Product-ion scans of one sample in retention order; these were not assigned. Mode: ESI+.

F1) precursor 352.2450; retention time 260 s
m=74.0981 h=1000 / m=270.2788 h=305 / m=335.2938 h=57 / m=59.0618 h=24

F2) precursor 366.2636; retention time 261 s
m=88.1136 h=1000 / m=366.2633 h=345 / m=348.3255 h=54 / m=110.0616 h=28 / m=296.3339 h=21 / m=279.1037 h=18 / m=279.0896 h=16 / m=324.3312 h=15 / m=88.0777 h=14 / m=338.3409 h=13

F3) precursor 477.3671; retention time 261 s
m=477.3613 h=1000 / m=59.0631 h=290 / m=313.2441 h=134 / m=377.2780 h=74 / m=284.3221 h=64 / m=149.0201 h=62 / m=459.3792 h=27 / m=416.9328 h=26

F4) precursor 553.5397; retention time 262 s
m=495.4895 h=1000 / m=553.5358 h=255 / m=477.4780 h=144 / m=536.4637 h=86 / m=284.3322 h=63 / m=478.4481 h=61 / m=536.4440 h=38 / m=208.1684 h=27 / m=477.5015 h=20 / m=88.1176 h=18 / m=163.1199 h=12 / m=477.4537 h=10

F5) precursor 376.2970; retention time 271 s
m=376.2931 h=1000 / m=341.3040 h=314 / m=359.3122 h=173 / m=267.2581 h=61 / m=359.3541 h=51 / m=198.2158 h=48 / m=256.9554 h=38 / m=256.9753 h=36 / m=267.2802 h=33 / m=95.0857 h=32 / m=341.2069 h=25 / m=374.2816 h=20 / m=359.2397 h=19 / m=341.2525 h=19 / m=214.9459 h=15 / m=374.2696 h=14 / m=274.9764 h=11 / m=359.3340 h=11 / m=71.0883 h=9 / m=88.1136 h=6 / m=274.9424 h=6

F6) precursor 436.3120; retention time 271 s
m=376.2869 h=1000 / m=391.2832 h=571 / m=149.0231 h=503 / m=419.3108 h=286 / m=279.1566 h=88 / m=418.4047 h=62 / m=167.0320 h=59 / m=377.1229 h=54 / m=419.3681 h=41 / m=71.0878 h=39 / m=293.1768 h=36 / m=127.1528 h=32 / m=374.2650 h=30 / m=57.0717 h=29 / m=98.9741 h=29 / m=85.1021 h=28 / m=275.1763 h=28 / m=111.0970 h=27 / m=261.0439 h=25 / m=261.1528 h=16 / m=395.0885 h=13 / m=376.3570 h=13 / m=59.0596 h=12 / m=88.1150 h=12

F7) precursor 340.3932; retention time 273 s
m=254.2842 h=1000 / m=298.3097 h=531 / m=340.3918 h=287 / m=280.2996 h=94 / m=284.2951 h=49 / m=296.2921 h=27 / m=323.3226 h=26 / m=70.0664 h=23 / m=270.3133 h=18 / m=270.2788 h=16 / m=305.3148 h=15 / m=297.3612 h=15 / m=57.0731 h=14

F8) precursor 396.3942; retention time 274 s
m=396.3896 h=1000 / m=59.0640 h=615 / m=338.3391 h=156 / m=378.4117 h=78 / m=379.3435 h=68 / m=379.2730 h=31 / m=284.2953 h=27 / m=281.2431 h=27 / m=151.1542 h=26 / m=71.0609 h=22 / m=109.1031 h=22 / m=71.0877 h=20 / m=351.3684 h=20 / m=340.3128 h=20 / m=270.3150 h=18 / m=253.2175 h=17 / m=69.0710 h=13 / m=350.3465 h=10 / m=193.1543 h=7

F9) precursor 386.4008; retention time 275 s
m=326.3384 h=1000 / m=327.3450 h=778 / m=59.0623 h=230 / m=369.3317 h=229 / m=369.1340 h=95 / m=369.3769 h=87 / m=60.0666 h=78 / m=88.1125 h=50 / m=134.1097 h=48 / m=327.3741 h=45 / m=282.3144 h=41 / m=145.1027 h=40 / m=345.3467 h=31 / m=67.0520 h=20 / m=60.0766 h=19 / m=113.0545 h=17 / m=337.3061 h=15 / m=71.0862 h=14

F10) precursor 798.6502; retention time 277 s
m=798.6508 h=1000 / m=326.3415 h=993 / m=473.3164 h=158 / m=417.2544 h=60 / m=361.1919 h=33 / m=391.2834 h=11

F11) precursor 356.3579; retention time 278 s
m=356.3537 h=1000 / m=339.3433 h=224 / m=59.0623 h=159 / m=338.3359 h=96 / m=254.2861 h=63 / m=298.3054 h=29 / m=280.2935 h=28 / m=252.2689 h=28 / m=270.2790 h=22 / m=268.2726 h=21 / m=322.3132 h=18 / m=298.3209 h=18 / m=296.0659 h=16 / m=338.3660 h=11 / m=142.1243 h=10 / m=304.3114 h=9 / m=338.3806 h=8 / m=304.3012 h=8 / m=321.3130 h=7 / m=296.3355 h=7 / m=71.0828 h=6 / m=55.0584 h=6 / m=114.0904 h=6 / m=324.3245 h=6 / m=57.0761 h=5 / m=310.3449 h=5

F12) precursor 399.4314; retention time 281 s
m=88.1134 h=1000 / m=399.4280 h=524 / m=298.3113 h=148 / m=102.1281 h=96 / m=88.0790 h=66 / m=382.3797 h=57 / m=338.9770 h=52 / m=199.0742 h=42 / m=381.3929 h=35 / m=175.0122 h=33 / m=255.1961 h=33 / m=341.3622 h=33 / m=354.3594 h=28 / m=326.3393 h=27 / m=343.3481 h=22 / m=340.3541 h=22 / m=317.1273 h=21 / m=57.0751 h=20 / m=381.3047 h=17 / m=59.0618 h=16 / m=299.1634 h=15 / m=256.9791 h=14 / m=74.0984 h=13 / m=381.3253 h=12

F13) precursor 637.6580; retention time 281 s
m=621.3068 h=1000 / m=326.3409 h=996 / m=637.6564 h=281 / m=509.1876 h=154 / m=565.2421 h=151 / m=620.4975 h=81 / m=340.3554 h=39 / m=453.1260 h=34 / m=298.3086 h=33 / m=270.3104 h=21 / m=335.1747 h=20 / m=340.3818 h=19 / m=271.2021 h=18 / m=223.0511 h=18 / m=312.3311 h=16 / m=620.4592 h=15 / m=300.3297 h=14 / m=352.2434 h=14 / m=299.3103 h=14 / m=620.5121 h=12 / m=327.3459 h=12 / m=581.2300 h=11 / m=334.2359 h=11 / m=326.2838 h=10

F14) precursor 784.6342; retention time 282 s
m=784.6335 h=1000 / m=473.3170 h=1000 / m=417.2575 h=417 / m=361.1921 h=126 / m=394.3045 h=56 / m=393.3001 h=40 / m=312.3573 h=29 / m=305.1320 h=27 / m=473.3665 h=20 / m=184.0714 h=16 / m=471.8060 h=12 / m=415.9142 h=11 / m=722.9023 h=11 / m=365.1426 h=11

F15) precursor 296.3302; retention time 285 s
m=149.0231 h=1000 / m=279.1577 h=204 / m=205.0850 h=198 / m=296.3316 h=113 / m=121.0286 h=33

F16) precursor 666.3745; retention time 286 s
m=666.3647 h=1000 / m=621.3086 h=328 / m=551.5028 h=52 / m=301.1405 h=51 / m=371.3145 h=48 / m=621.2766 h=45 / m=565.2610 h=44 / m=525.4943 h=28 / m=565.2435 h=27 / m=509.1638 h=27 / m=388.3402 h=27 / m=341.3659 h=22 / m=619.3098 h=17 / m=649.4273 h=13 / m=621.3508 h=13 / m=509.1886 h=12 / m=341.3232 h=10 / m=329.2471 h=9 / m=453.1188 h=7 / m=340.3551 h=6 / m=276.1153 h=6

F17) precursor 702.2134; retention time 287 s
m=702.2117 h=1000 / m=371.1022 h=417 / m=355.0681 h=352 / m=445.1154 h=272 / m=429.0902 h=224 / m=341.0144 h=143 / m=667.1790 h=102 / m=281.0514 h=93 / m=223.0640 h=63 / m=297.0809 h=60 / m=267.0060 h=48 / m=643.2914 h=28 / m=315.0911 h=26 / m=519.1353 h=25 / m=685.1870 h=24 / m=207.0289 h=22 / m=463.1269 h=18 / m=651.1490 h=12 / m=147.0619 h=9 / m=699.9593 h=9 / m=520.3430 h=8 / m=73.0478 h=8 / m=503.0925 h=7 / m=651.1225 h=7 / m=149.0462 h=7

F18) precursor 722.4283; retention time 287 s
m=722.4262 h=1000 / m=102.1285 h=136 / m=705.4966 h=67 / m=621.2986 h=44 / m=621.3212 h=42 / m=607.5065 h=22 / m=291.2273 h=17 / m=177.1164 h=14 / m=705.4523 h=12 / m=184.0708 h=10 / m=101.1123 h=9 / m=59.0650 h=6 / m=327.2403 h=5

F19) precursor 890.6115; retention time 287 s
m=890.6128 h=1000 / m=270.3158 h=704 / m=830.4949 h=35 / m=505.2462 h=29 / m=803.5464 h=29 / m=854.5736 h=18 / m=418.4009 h=13 / m=873.6541 h=12 / m=830.5484 h=12

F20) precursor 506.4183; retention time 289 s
m=506.4182 h=1000 / m=88.1132 h=645 / m=489.3165 h=163 / m=377.1881 h=90 / m=433.2564 h=63 / m=321.1295 h=29 / m=265.0603 h=24 / m=489.2942 h=20 / m=488.3463 h=15 / m=471.2193 h=15 / m=149.0257 h=11 / m=489.3809 h=10 / m=116.1417 h=10 / m=433.2326 h=9 / m=432.3869 h=9 / m=339.3271 h=8 / m=334.3406 h=8 / m=116.1040 h=7 / m=348.3163 h=7

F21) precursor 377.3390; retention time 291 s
m=377.3377 h=1000 / m=256.9659 h=163 / m=360.3473 h=58 / m=217.0538 h=57 / m=261.0514 h=32 / m=149.0256 h=28 / m=342.2944 h=24 / m=268.2607 h=23 / m=278.8942 h=19 / m=261.0368 h=18 / m=342.3148 h=16 / m=342.3302 h=16 / m=342.2153 h=16 / m=159.1120 h=14 / m=279.0504 h=14 / m=98.9747 h=14 / m=317.0361 h=10 / m=81.0727 h=8 / m=149.0352 h=7 / m=113.0303 h=6 / m=360.3723 h=5

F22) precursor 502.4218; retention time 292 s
m=502.4240 h=1000 / m=484.4166 h=217 / m=338.3409 h=97 / m=485.3518 h=88 / m=456.3800 h=83 / m=442.3804 h=57 / m=149.0588 h=51 / m=467.3690 h=46 / m=282.3126 h=39 / m=442.3595 h=33 / m=485.4140 h=26 / m=191.1045 h=24 / m=393.3309 h=23 / m=133.0883 h=18 / m=359.2015 h=17 / m=484.4620 h=12 / m=453.3890 h=12 / m=118.0696 h=12 / m=121.0682 h=11 / m=121.0297 h=10 / m=165.0906 h=9 / m=232.1379 h=8 / m=339.3570 h=8 / m=338.3632 h=8 / m=95.0840 h=7 / m=485.3184 h=6 / m=456.4175 h=6 / m=88.1197 h=5

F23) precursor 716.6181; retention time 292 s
m=326.3405 h=1000 / m=716.6190 h=870 / m=326.3754 h=573 / m=391.2828 h=377 / m=298.3091 h=336 / m=298.3349 h=137 / m=699.4927 h=123 / m=601.5237 h=114 / m=699.3826 h=98 / m=149.0246 h=93 / m=698.5358 h=61 / m=420.3374 h=57 / m=167.0360 h=50 / m=698.5897 h=49 / m=419.3006 h=48 / m=699.5264 h=45 / m=553.4395 h=44 / m=279.1606 h=39 / m=414.2723 h=38 / m=698.7258 h=37 / m=205.0782 h=27 / m=149.0137 h=27 / m=298.3662 h=24 / m=518.4932 h=21 / m=467.3712 h=20 / m=293.1729 h=16 / m=383.2426 h=15 / m=284.3284 h=13

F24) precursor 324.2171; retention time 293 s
m=149.0219 h=1000 / m=279.1563 h=602 / m=205.0886 h=150 / m=289.2127 h=89 / m=223.0988 h=78 / m=127.0833 h=59 / m=69.0713 h=58 / m=101.0562 h=35 / m=282.9817 h=29 / m=279.1813 h=29

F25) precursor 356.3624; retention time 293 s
m=59.0631 h=1000 / m=338.3809 h=622 / m=280.2985 h=311 / m=339.3396 h=222 / m=286.3030 h=220 / m=338.3410 h=196 / m=298.3131 h=154 / m=339.3236 h=137 / m=339.3555 h=107 / m=285.2982 h=85 / m=284.3260 h=85 / m=97.0998 h=69 / m=280.1692 h=48 / m=268.2960 h=47 / m=321.3065 h=39 / m=253.1392 h=34 / m=249.1793 h=34 / m=85.1057 h=27 / m=339.1796 h=27 / m=339.3051 h=27 / m=321.2376 h=26 / m=296.3189 h=25

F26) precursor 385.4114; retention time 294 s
m=88.1127 h=1000 / m=368.3745 h=180 / m=59.0635 h=178 / m=368.3560 h=160 / m=367.3733 h=160 / m=326.3528 h=113 / m=298.3190 h=99 / m=297.2976 h=90 / m=367.3341 h=80 / m=302.1322 h=72 / m=296.2939 h=72 / m=303.1360 h=63 / m=329.3332 h=57 / m=327.3397 h=57 / m=326.3158 h=56 / m=326.3345 h=56 / m=175.1133 h=55 / m=299.3087 h=54 / m=129.0696 h=47 / m=123.1092 h=46 / m=91.0526 h=40 / m=133.1039 h=36 / m=131.0843 h=36 / m=117.0612 h=34 / m=60.0650 h=32 / m=194.0080 h=29 / m=173.1335 h=27 / m=72.0899 h=27 / m=159.1159 h=26 / m=283.3189 h=18 / m=282.2793 h=18 / m=67.0548 h=17 / m=119.0891 h=17 / m=117.0734 h=11 / m=93.0725 h=10

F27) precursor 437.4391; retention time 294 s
m=437.4444 h=1000 / m=377.1232 h=882 / m=261.0437 h=496 / m=420.3120 h=263 / m=88.1118 h=255 / m=392.2859 h=233 / m=149.0225 h=214 / m=420.3315 h=194 / m=294.1822 h=128 / m=350.3411 h=100 / m=419.3795 h=88 / m=395.3386 h=85 / m=256.9717 h=69 / m=419.4157 h=66 / m=150.0217 h=65 / m=217.0536 h=63 / m=377.3114 h=62 / m=377.1853 h=62 / m=279.0634 h=54 / m=127.1510 h=48 / m=69.0722 h=27 / m=128.1557 h=24 / m=377.0811 h=21 / m=298.3158 h=18 / m=172.0515 h=14 / m=142.1199 h=13

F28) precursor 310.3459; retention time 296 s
m=310.3465 h=1000 / m=293.1774 h=187 / m=149.0231 h=31 / m=237.1119 h=28 / m=293.2525 h=21 / m=227.1384 h=18 / m=57.0724 h=16 / m=167.0855 h=12 / m=84.0833 h=11 / m=205.0807 h=9 / m=181.0596 h=8 / m=55.0563 h=7 / m=83.0880 h=5

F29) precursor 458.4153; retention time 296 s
m=458.4166 h=1000 / m=441.3943 h=383 / m=300.3202 h=160 / m=398.2925 h=154 / m=88.1129 h=123 / m=441.3385 h=117 / m=423.3740 h=108 / m=301.3317 h=65 / m=441.4388 h=52 / m=325.3090 h=50 / m=399.2925 h=37 / m=325.2940 h=34 / m=55.0574 h=28 / m=315.1821 h=22 / m=101.0656 h=19 / m=129.0521 h=14 / m=423.4342 h=13 / m=137.1334 h=7

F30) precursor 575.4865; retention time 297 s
m=558.4575 h=1000 / m=88.1127 h=954 / m=89.1167 h=215 / m=280.1588 h=187 / m=279.1590 h=147 / m=149.0262 h=107 / m=296.3326 h=96 / m=488.3359 h=88 / m=206.0873 h=77 / m=445.3663 h=59 / m=297.3342 h=41 / m=150.0255 h=39 / m=557.4218 h=38 / m=539.4277 h=37

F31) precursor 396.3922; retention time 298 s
m=396.3871 h=1000 / m=379.3389 h=124 / m=300.3262 h=111 / m=59.0666 h=111 / m=118.1226 h=87 / m=289.9688 h=82 / m=214.9522 h=70 / m=378.3670 h=31 / m=59.0578 h=31 / m=338.3386 h=29 / m=118.0835 h=17

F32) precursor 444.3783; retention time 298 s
m=444.3783 h=1000 / m=300.3191 h=385 / m=409.3634 h=332 / m=427.3732 h=316 / m=301.3361 h=163 / m=185.1176 h=138 / m=427.4019 h=129 / m=426.3737 h=129 / m=352.3869 h=88 / m=254.2758 h=75 / m=254.2938 h=75 / m=384.3164 h=61 / m=300.3414 h=54 / m=296.2941 h=54 / m=300.3293 h=52 / m=427.3252 h=48 / m=57.0710 h=47 / m=145.0993 h=38 / m=356.3778 h=29

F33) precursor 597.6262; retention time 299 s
m=298.3103 h=1000 / m=300.3259 h=440 / m=597.6288 h=338 / m=111.0931 h=12

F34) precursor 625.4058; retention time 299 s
m=326.3405 h=1000 / m=300.3253 h=795 / m=625.4014 h=570 / m=105.0700 h=72 / m=139.1240 h=71 / m=325.3371 h=62 / m=608.3992 h=36 / m=565.0618 h=35 / m=282.3109 h=24 / m=326.0157 h=13

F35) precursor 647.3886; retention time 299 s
m=647.3826 h=1000 / m=348.3177 h=130 / m=298.3046 h=96 / m=300.3255 h=57 / m=350.3417 h=56 / m=369.4315 h=43 / m=630.4875 h=37 / m=368.4196 h=36 / m=369.3461 h=29 / m=368.3713 h=29 / m=587.2877 h=27 / m=389.2616 h=22 / m=348.3500 h=21 / m=301.1401 h=19

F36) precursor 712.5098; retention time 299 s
m=712.5090 h=1000 / m=300.3256 h=175 / m=88.1122 h=74 / m=434.3938 h=39 / m=322.3510 h=37 / m=414.2763 h=28 / m=413.2603 h=28 / m=301.3373 h=14 / m=322.3607 h=12

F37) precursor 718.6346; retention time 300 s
m=300.3247 h=1000 / m=718.6271 h=681 / m=184.0720 h=73 / m=419.3161 h=32 / m=603.5289 h=29 / m=282.3153 h=11

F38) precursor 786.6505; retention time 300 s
m=786.6505 h=1000 / m=487.3304 h=394 / m=300.3260 h=283 / m=431.2686 h=141 / m=375.2068 h=96 / m=319.1458 h=7 / m=784.1486 h=6

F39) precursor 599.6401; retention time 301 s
m=300.3230 h=1000 / m=299.3155 h=422 / m=487.3012 h=222 / m=298.3074 h=209 / m=469.3908 h=175 / m=301.3322 h=169 / m=543.3652 h=168 / m=301.1443 h=68 / m=581.4431 h=66 / m=302.3374 h=61 / m=302.2831 h=43 / m=149.0735 h=33 / m=582.4783 h=28 / m=375.1621 h=22 / m=485.7442 h=20 / m=302.1500 h=20 / m=543.3381 h=18 / m=431.2281 h=14 / m=302.3149 h=12 / m=302.1378 h=12 / m=59.0646 h=11 / m=581.4076 h=11

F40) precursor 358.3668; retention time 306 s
m=340.3693 h=1000 / m=341.0928 h=272 / m=272.2944 h=260 / m=256.3000 h=219 / m=254.2830 h=123 / m=338.3838 h=47 / m=341.3545 h=41 / m=256.9583 h=40 / m=340.3148 h=21 / m=58.0677 h=19 / m=85.0645 h=18 / m=300.3304 h=17 / m=229.0417 h=13 / m=339.3859 h=13 / m=86.0972 h=12 / m=116.0517 h=11 / m=167.0887 h=11 / m=87.1002 h=11

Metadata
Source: Mus musculus
Sample: time: 16 weeks of age; treatment: control diet; material: dorsal root ganglia; strain: C57BL/6
Title: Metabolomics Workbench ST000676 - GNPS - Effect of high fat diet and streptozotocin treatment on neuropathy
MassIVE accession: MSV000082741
